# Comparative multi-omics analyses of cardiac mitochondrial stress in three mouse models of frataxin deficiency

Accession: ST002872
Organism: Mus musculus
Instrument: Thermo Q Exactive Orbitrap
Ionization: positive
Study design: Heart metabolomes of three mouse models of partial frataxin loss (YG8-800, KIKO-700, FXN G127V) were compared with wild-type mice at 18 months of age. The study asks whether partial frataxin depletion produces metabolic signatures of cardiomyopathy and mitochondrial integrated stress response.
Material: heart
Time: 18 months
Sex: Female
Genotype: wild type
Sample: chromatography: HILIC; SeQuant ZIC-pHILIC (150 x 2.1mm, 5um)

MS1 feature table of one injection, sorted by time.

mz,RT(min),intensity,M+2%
384.071,6.15,3.0e5,-
446.286,6.15,7.4e4,-
568.120,6.15,6.8e4,-
833.240,6.15,4.5e4,-
248.064,6.15,4.4e4,-
527.093,6.15,4.3e4,-
145.097,6.15,3.9e4,-
416.097,6.15,3.3e4,-
327.067,6.17,1.4e5,-
124.076,6.17,6.6e4,-
587.115,6.17,6.5e4,-
192.087,6.17,6.5e4,-
242.151,6.17,6.5e4,-
113.035,6.17,6.1e4,-
118.065,6.17,4.2e4,-
263.136,6.19,8.9e4,-
215.139,6.19,6.5e4,-
374.265,6.19,6.2e4,-
357.213,6.19,6.0e4,-
386.265,6.19,4.7e4,-
126.128,6.19,3.6e4,-
229.139,6.21,4.0e5,-
469.302,6.21,1.2e5,-
150.091,6.21,8.2e4,-
243.161,6.21,6.1e4,-
234.133,6.21,5.3e4,-
177.088,6.21,4.7e4,-
213.004,6.21,4.2e4,-
315.137,6.21,3.8e4,-
138.103,6.21,3.8e4,-
435.092,6.21,3.7e4,-
70.065,6.23,1.5e5,-
208.118,6.23,1.1e5,-
368.149,6.23,8.0e4,-
127.050,6.23,6.7e4,-
235.023,6.23,6.2e4,-
220.133,6.23,5.8e4,-
195.088,6.23,4.6e4,-
323.040,6.23,3.6e4,-
294.206,6.23,3.5e4,-
232.049,6.25,3.7e5,-
175.045,6.25,2.2e5,-
225.030,6.25,2.0e5,-
142.086,6.25,1.7e5,-
191.023,6.25,1.7e5,-
216.072,6.25,1.6e5,-
134.060,6.25,7.8e4,-
184.003,6.25,5.9e4,-
239.019,6.25,5.6e4,-
292.163,6.25,5.0e4,-
187.108,6.25,5.0e4,-
360.027,6.25,4.5e4,-
218.069,6.25,4.1e4,-
213.054,6.25,4.1e4,-
217.107,6.25,3.5e4,-
318.191,6.27,3.8e5,-
182.104,6.27,1.4e5,-
218.103,6.27,7.6e4,-
161.092,6.27,5.9e4,-
170.081,6.27,5.4e4,-
352.171,6.27,4.7e4,-
225.196,6.27,4.7e4,-
140.070,6.27,4.4e4,-
136.039,6.27,4.2e4,-
182.093,6.27,4.1e4,-
611.184,6.27,3.9e4,-
137.040,6.29,1.5e5,-
72.081,6.29,1.3e5,-
115.095,6.29,1.0e5,-
162.128,6.29,5.8e4,-
148.097,6.29,5.2e4,-
502.222,6.29,4.7e4,-
109.076,6.29,4.6e4,-
125.083,6.29,4.5e4,-
263.031,6.29,4.0e4,-
310.222,6.29,4.0e4,-
207.159,6.29,3.9e4,-
267.111,6.31,1.9e5,-
229.177,6.31,1.7e5,-
229.082,6.31,5.9e4,-
434.195,6.31,5.0e4,-
686.201,6.31,4.5e4,-
247.004,6.31,4.4e4,-
311.083,6.31,4.1e4,-
178.072,6.33,3.7e5,-
137.053,6.33,7.9e4,-
229.114,6.33,5.2e4,-
190.050,6.33,4.9e4,-
206.118,6.33,3.7e4,-
260.062,6.36,6.4e4,-
347.008,6.36,6.0e4,-
160.097,6.36,4.6e4,-
174.113,6.36,3.9e4,-
276.040,6.38,4.7e5,-
181.010,6.38,3.3e5,-
273.084,6.38,2.6e5,-
371.052,6.38,1.6e5,-
166.123,6.38,1.0e5,-
209.102,6.38,8.8e4,-
271.002,6.38,7.2e4,-
311.040,6.38,6.8e4,-
119.035,6.38,5.1e4,-
312.028,6.38,4.0e4,-
172.133,6.38,3.6e4,-
138.043,6.40,4.0e5,-
200.128,6.40,2.6e5,-
204.123,6.40,1.3e5,-
154.072,6.40,1.2e5,-
374.027,6.40,9.5e4,-
222.037,6.40,5.9e4,-
160.062,6.40,5.5e4,-
153.102,6.40,4.7e4,-
239.139,6.40,4.0e4,-
244.005,6.40,3.9e4,-
196.984,6.40,3.8e4,-
393.034,6.40,3.6e4,-
182.190,6.40,3.6e4,-
320.041,6.40,3.5e4,-
202.107,6.40,3.5e4,-
196.064,6.42,2.1e5,-
195.099,6.42,2.1e5,-
137.042,6.42,1.8e5,-
122.547,6.42,1.5e5,-
231.084,6.42,1.3e5,-
248.170,6.42,1.2e5,-
224.038,6.42,1.2e5,-
176.533,6.42,1.1e5,-
160.025,6.42,1.0e5,-
192.105,6.42,9.1e4,-
218.045,6.42,7.0e4,-
102.034,6.42,6.9e4,-
177.000,6.42,6.0e4,-
286.176,6.42,6.0e4,-
114.128,6.42,5.3e4,-
355.075,6.42,5.3e4,-
127.123,6.42,5.2e4,-
147.055,6.42,5.0e4,-
101.107,6.42,4.8e4,-
152.057,6.42,4.2e4,-
175.079,6.42,4.1e4,-
184.068,6.42,4.1e4,-
295.046,6.44,2.1e5,-
235.013,6.44,1.1e5,-
186.054,6.44,8.0e4,-
343.198,6.44,5.7e4,-
277.044,6.44,4.3e4,-
226.129,6.44,4.0e4,-
292.972,6.44,3.8e4,-
240.109,6.44,3.5e4,-
298.021,6.46,8.1e4,-
164.136,6.46,5.0e4,-
185.057,6.46,5.0e4,-
159.021,6.46,4.7e4,-
176.005,6.46,4.7e4,-
140.070,6.46,4.1e4,-
282.043,6.46,3.8e4,-
319.991,6.46,3.8e4,-
202.992,6.46,3.5e4,-
244.089,6.48,2.0e5,-
279.069,6.48,1.5e5,-
317.017,6.48,5.6e4,-
205.040,6.48,5.5e4,-
200.176,6.48,4.0e4,-
279.015,6.50,1.0e5,-
181.039,6.50,9.7e4,-
201.038,6.50,7.7e4,-
238.020,6.50,5.7e4,-
102.066,6.53,3.3e5,-
178.086,6.53,3.1e5,-
225.083,6.53,3.1e5,14
139.098,6.53,1.4e5,-
191.082,6.53,7.9e4,-
204.027,6.53,3.5e4,-
183.073,6.53,3.4e4,-
184.057,6.55,4.7e5,-
260.067,6.55,1.7e5,-
210.149,6.55,1.1e5,-
159.008,6.55,9.5e4,-
176.139,6.55,7.7e4,-
111.537,6.55,5.6e4,-
211.097,6.55,5.5e4,-
83.063,6.55,4.3e4,-
164.107,6.55,4.2e4,-
134.071,6.55,3.8e4,-
125.090,6.55,3.8e4,-
246.087,6.55,3.3e4,-
228.058,6.55,3.3e4,-
203.063,6.57,4.4e5,17
219.040,6.57,2.9e5,-
236.022,6.57,1.9e5,-
265.139,6.57,1.8e5,-
181.039,6.57,1.2e5,-
176.092,6.57,1.1e5,-
217.016,6.57,8.5e4,-
203.009,6.57,8.0e4,-
406.164,6.57,7.0e4,-
239.051,6.57,5.2e4,-
165.062,6.57,4.7e4,-
263.041,6.57,4.0e4,-
219.013,6.57,4.0e4,-
